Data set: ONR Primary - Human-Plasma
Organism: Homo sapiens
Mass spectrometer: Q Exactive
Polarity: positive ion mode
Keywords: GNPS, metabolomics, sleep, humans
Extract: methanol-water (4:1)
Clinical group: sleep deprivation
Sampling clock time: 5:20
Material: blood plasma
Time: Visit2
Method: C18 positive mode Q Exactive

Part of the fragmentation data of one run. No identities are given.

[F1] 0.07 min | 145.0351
122.0191[1.000],
84.9597[0.226],
97.0077[0.108],
121.9660[0.047],
102.9699[0.042],
126.9552[0.023]

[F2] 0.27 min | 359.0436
359.0436[1.000],
269.0480[0.555],
199.9904[0.199],
287.0584[0.172],
204.0241[0.138],
301.0377[0.132],
132.0031[0.108],
62.9821[0.099],
257.0480[0.085],
255.0324[0.080],
315.0540[0.049],
138.0523[0.048],
134.0186[0.040],
146.0187[0.040],
160.0346[0.035],
226.0063[0.034],
189.0607[0.025],
271.0632[0.023]

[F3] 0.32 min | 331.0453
287.0544[1.000],
243.0649[0.719],
225.0545[0.628],
331.0483[0.607],
56.9652[0.455],
269.0440[0.417],
305.0648[0.306],
199.0752[0.249],
261.0755[0.141],
217.0859[0.120],
125.1072[0.119],
164.0226[0.119],
142.0176[0.089],
231.0648[0.084],
201.0547[0.082],
144.0330[0.076],
200.0231[0.076],
80.9479[0.075]

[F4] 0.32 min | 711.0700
337.0612[1.000],
203.0774[0.274],
204.0251[0.264],
353.0362[0.149],
375.0159[0.122],
80.9480[0.098],
175.0457[0.094],
132.0030[0.077],
356.0489[0.070],
502.8607[0.070],
324.8974[0.067],
96.9217[0.064],
129.8640[0.060]

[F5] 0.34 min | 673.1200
337.0616[1.000],
315.0788[0.593],
381.0254[0.280],
204.0247[0.044],
199.9911[0.044],
203.0766[0.044],
338.0648[0.034],
316.0822[0.028],
182.0418[0.024],
510.2228[0.024],
279.0584[0.024],
212.0396[0.024],
593.2292[0.023],
80.9481[0.022]

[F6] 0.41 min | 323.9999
264.9876[1.000],
198.9530[0.251],
324.0007[0.239],
239.0087[0.177],
196.9982[0.167],
238.0010[0.093],
212.9686[0.091],
107.0579[0.081],
158.9582[0.078],
282.9976[0.070],
181.9514[0.067],
315.0656[0.063],
195.9670[0.054],
212.0148[0.044],
196.9387[0.043],
146.0609[0.043],
66.0320[0.042],
267.0185[0.041]

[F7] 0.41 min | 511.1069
331.0439[1.000],
287.0545[0.370],
225.0540[0.227],
305.0642[0.092],
243.0664[0.092],
393.4224[0.062],
500.2439[0.060],
204.0443[0.055],
261.0730[0.054],
186.0300[0.052]

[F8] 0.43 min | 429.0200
331.0445[1.000],
287.0545[0.468],
243.0651[0.231],
305.0656[0.196],
225.0536[0.173],
269.0438[0.156],
261.0755[0.106],
56.9652[0.053],
199.0748[0.036],
332.0479[0.033],
272.7092[0.027],
183.1788[0.023],
201.0295[0.022]

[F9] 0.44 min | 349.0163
349.0177[1.000],
233.0431[0.784],
305.0285[0.500],
331.0447[0.349],
287.0553[0.341],
207.9753[0.278],
112.0993[0.278],
261.0372[0.131],
187.0012[0.130],
259.0221[0.116],
231.9982[0.111],
131.9951[0.095],
99.0918[0.090],
225.0553[0.087],
205.0105[0.086],
219.0253[0.071],
159.0062[0.068],
305.0586[0.066]

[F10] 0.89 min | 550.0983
188.0704[1.000],
146.0600[0.217],
205.0964[0.208],
302.0198[0.052],
346.0114[0.035],
112.0992[0.034],
276.9126[0.028],
254.9216[0.027],
177.1124[0.026],
132.9454[0.026],
189.0735[0.025],
54.9523[0.021]

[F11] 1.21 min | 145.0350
122.0191[1.000],
118.0649[0.239],
84.9597[0.168],
97.0076[0.094],
102.9700[0.049]

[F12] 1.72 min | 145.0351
122.0191[1.000],
84.9597[0.178],
97.0075[0.109],
102.9701[0.049]

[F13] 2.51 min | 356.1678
356.1687[1.000],
237.7519[0.064],
293.2909[0.060],
326.3936[0.059],
269.1004[0.051]

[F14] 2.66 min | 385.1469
385.1476[1.000],
220.1332[0.233],
168.1137[0.057]

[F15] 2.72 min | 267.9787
225.9684[1.000],
117.0571[0.424],
267.9789[0.314],
143.0728[0.287],
145.0523[0.054],
169.0520[0.053],
224.9737[0.044],
144.0761[0.032],
101.9732[0.023]

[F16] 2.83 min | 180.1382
180.1379[1.000],
56.9652[0.880],
116.9719[0.443],
116.0018[0.402],
97.9913[0.346],
134.0124[0.249],
156.9695[0.109],
139.9879[0.091],
113.9635[0.055],
123.0678[0.047],
155.9745[0.040],
166.0773[0.033],
148.9614[0.031],
90.9479[0.029],
72.9373[0.026],
105.0697[0.022],
131.9737[0.022],
96.8827[0.020]

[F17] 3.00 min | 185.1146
185.1148[1.000],
84.9597[0.700],
102.9701[0.150],
162.0071[0.138],
120.9648[0.063],
143.9965[0.061],
120.9807[0.057],
153.8309[0.033],
52.0441[0.025],
66.9328[0.024]

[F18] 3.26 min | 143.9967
122.0191[1.000],
84.9597[0.830],
120.0234[0.557],
97.0075[0.254],
102.9702[0.210],
120.9806[0.098],
121.9656[0.067],
60.9581[0.026],
78.9973[0.025],
102.0132[0.025]

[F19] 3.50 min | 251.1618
251.1613[1.000],
229.0747[0.254],
247.0861[0.094],
226.1426[0.063],
58.9472[0.052]

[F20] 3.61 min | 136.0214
136.0215[1.000],
107.0856[0.049],
93.0698[0.038],
121.0885[0.034],
91.0542[0.025],
65.9430[0.020],
70.9419[0.020],
91.9256[0.019],
94.9433[0.019]

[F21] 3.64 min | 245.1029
245.1032[1.000],
173.0577[0.209],
138.9675[0.075],
217.8400[0.071],
59.9362[0.066],
87.9161[0.061],
79.9577[0.060],
151.1470[0.058]

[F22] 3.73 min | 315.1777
315.1775[1.000],
69.0339[0.038],
116.9666[0.033]

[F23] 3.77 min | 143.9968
122.0192[1.000],
84.9597[0.915],
120.0235[0.485],
97.0076[0.242],
102.9702[0.230],
120.9808[0.100],
121.9662[0.084],
60.9580[0.057],
79.0179[0.045],
88.0233[0.044],
120.9648[0.024],
56.9652[0.022],
104.0085[0.022],
78.9971[0.021]

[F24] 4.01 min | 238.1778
238.1771[1.000],
69.0450[0.351],
81.9871[0.069],
51.0209[0.050]

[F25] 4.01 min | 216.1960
151.9377[1.000],
133.9267[0.290],
92.9004[0.091],
92.0529[0.072],
178.2050[0.062],
80.9483[0.056],
59.9036[0.050]

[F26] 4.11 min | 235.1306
235.1304[1.000],
151.0758[0.283],
211.9405[0.121],
102.0551[0.106],
193.9307[0.095],
189.0426[0.083],
208.9171[0.074],
223.7833[0.069]

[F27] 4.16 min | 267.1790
267.1789[1.000],
207.1465[0.245],
83.0217[0.164],
225.1122[0.016],
220.9067[0.009],
226.8247[0.008]

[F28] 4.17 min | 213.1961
149.9402[1.000],
131.9297[0.370],
213.1958[0.300],
90.9031[0.092],
172.9562[0.056],
88.0759[0.055],
173.0008[0.048],
167.9520[0.044],
142.1595[0.041],
149.9850[0.024]

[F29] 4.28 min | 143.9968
122.0191[1.000],
84.9597[0.683],
120.0235[0.387],
97.0075[0.238],
102.9702[0.207],
121.9661[0.140],
88.0232[0.127],
79.0180[0.122],
120.9807[0.054],
60.9580[0.051],
78.9972[0.031],
56.9652[0.026]

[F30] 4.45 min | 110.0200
87.0041[1.000],
96.0092[0.159],
77.9989[0.054],
67.0545[0.041],
72.9374[0.035],
90.9476[0.035],
86.0064[0.028]

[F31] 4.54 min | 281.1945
281.1948[1.000],
221.1627[0.194],
83.0219[0.092],
84.9598[0.046]

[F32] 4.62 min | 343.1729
343.1731[1.000],
112.0994[0.335],
297.1667[0.130],
249.0433[0.076],
295.8023[0.069],
229.8489[0.068],
338.7519[0.065],
221.1883[0.064],
220.1267[0.055],
204.9664[0.050]

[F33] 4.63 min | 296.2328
114.0662[1.000],
296.2321[0.348],
232.9278[0.323],
250.9382[0.234],
273.1383[0.062],
84.9598[0.060],
204.9337[0.056],
176.9365[0.049],
192.0328[0.043],
158.9288[0.039]

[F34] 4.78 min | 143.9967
122.0192[1.000],
121.9661[0.678],
84.9598[0.585],
120.0236[0.324],
79.0180[0.246],
97.0076[0.181],
102.9701[0.161],
88.0230[0.138],
62.9294[0.094],
60.9580[0.078],
103.9555[0.069],
120.9648[0.028],
120.9811[0.028],
56.9652[0.021]

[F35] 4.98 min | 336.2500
336.2505[1.000],
304.2270[0.241],
105.0697[0.102],
248.8436[0.063],
284.7867[0.059]

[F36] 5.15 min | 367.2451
367.2461[1.000],
264.9878[0.284],
324.0023[0.111],
190.1386[0.074],
97.0235[0.073],
163.8213[0.070],
154.9818[0.068],
327.2106[0.067],
120.1589[0.066],
52.0440[0.052]

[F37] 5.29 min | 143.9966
122.0191[1.000],
121.9661[0.954],
84.9597[0.640],
79.0180[0.345],
120.0236[0.310],
88.0231[0.298],
62.9294[0.179],
97.0076[0.160],
102.9699[0.132],
120.9647[0.117],
60.9581[0.108],
103.9554[0.079],
56.9653[0.072],
120.9806[0.071],
70.0128[0.033],
134.0129[0.021]

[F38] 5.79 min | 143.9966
121.9661[1.000],
122.0191[0.685],
84.9597[0.489],
79.0179[0.443],
88.0230[0.282],
120.0236[0.152],
62.9294[0.146],
97.0074[0.113],
102.9700[0.094],
120.9649[0.091],
60.9581[0.084],
103.9555[0.072],
56.9652[0.070],
70.0128[0.032],
120.9811[0.029]

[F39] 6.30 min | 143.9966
121.9660[1.000],
122.0191[0.589],
79.0179[0.561],
84.9597[0.393],
88.0231[0.382],
62.9293[0.179],
120.9649[0.154],
103.9556[0.096],
120.0235[0.088],
60.9580[0.085],
102.9702[0.079],
56.9652[0.076],
97.0078[0.075],
120.9808[0.037],
70.0129[0.028]

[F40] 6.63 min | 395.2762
395.2770[1.000],
341.7400[0.016],
193.7837[0.015]

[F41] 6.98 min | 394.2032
371.1872[1.000],
353.1779[0.595],
351.1609[0.132],
372.1897[0.081],
333.1510[0.065],
133.8354[0.051]

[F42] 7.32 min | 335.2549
335.2552[1.000],
319.3022[0.102],
95.0852[0.094],
109.1008[0.084],
135.1166[0.075],
97.1010[0.075],
178.8918[0.073],
250.1001[0.066],
83.0854[0.066],
105.0992[0.061],
106.8575[0.060],
120.0306[0.060]

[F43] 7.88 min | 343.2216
112.0994[1.000],
343.2220[0.954],
302.0182[0.432],
70.0653[0.174],
300.0243[0.094],
90.9477[0.076],
72.9372[0.059],
71.9295[0.054],
111.0912[0.045],
62.9819[0.043],
174.0073[0.042],
57.9383[0.033]

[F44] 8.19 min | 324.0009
264.9876[1.000],
198.9537[0.234],
196.9979[0.217],
324.0004[0.194],
212.9696[0.183],
239.0094[0.175],
281.9915[0.092],
238.0015[0.090],
282.9995[0.089],
158.9587[0.076],
265.9904[0.059],
222.9525[0.057],
280.0119[0.054],
165.9554[0.046],
101.1005[0.040],
64.0163[0.038],
53.9479[0.038],
58.0485[0.035]

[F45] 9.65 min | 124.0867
124.0868[1.000],
116.9718[0.048]

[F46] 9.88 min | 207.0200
115.9640[1.000],
133.9745[0.425],
184.0012[0.160],
165.9912[0.073],
156.9903[0.047],
116.9720[0.038]

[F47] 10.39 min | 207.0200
115.9640[1.000],
133.9745[0.401],
184.0013[0.157],
165.9904[0.078],
156.9906[0.049],
116.9719[0.043]

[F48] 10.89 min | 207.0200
115.9639[1.000],
133.9745[0.356],
184.0013[0.103],
116.9716[0.083],
165.9911[0.052],
156.9908[0.039]

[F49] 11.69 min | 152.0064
88.0042[1.000],
97.0095[0.807],
115.9640[0.261],
100.0142[0.237],
111.0198[0.172],
133.9742[0.168],
138.9798[0.117],
89.0019[0.115],
78.9987[0.052],
106.0149[0.041],
68.0497[0.036],
98.0070[0.030],
109.0202[0.027],
116.9717[0.021]

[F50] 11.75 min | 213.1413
213.1416[1.000],
149.9404[0.933],
145.0426[0.436],
131.9296[0.369],
129.0477[0.324],
195.1310[0.271],
90.9032[0.113],
197.1099[0.104],
179.0997[0.098],
131.0272[0.054],
167.9510[0.034],
121.9565[0.032],
148.9444[0.026],
147.0217[0.023],
88.0757[0.023],
170.1901[0.021],
172.9563[0.020],
69.0451[0.020]

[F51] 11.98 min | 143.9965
84.9597[1.000],
121.9660[0.899],
122.0191[0.794],
79.0180[0.641],
88.0231[0.549],
120.9648[0.299],
102.9702[0.268],
120.0234[0.185],
62.9294[0.175],
120.9804[0.124],
97.0075[0.114],
56.9652[0.102],
60.9581[0.098],
103.9554[0.078],
70.0128[0.071],
61.9281[0.055],
116.9719[0.055],
118.9672[0.036]

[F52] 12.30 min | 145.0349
122.0191[1.000],
121.9660[0.181],
97.0075[0.121],
84.9597[0.099],
62.9293[0.036],
104.0084[0.022],
102.9701[0.021]
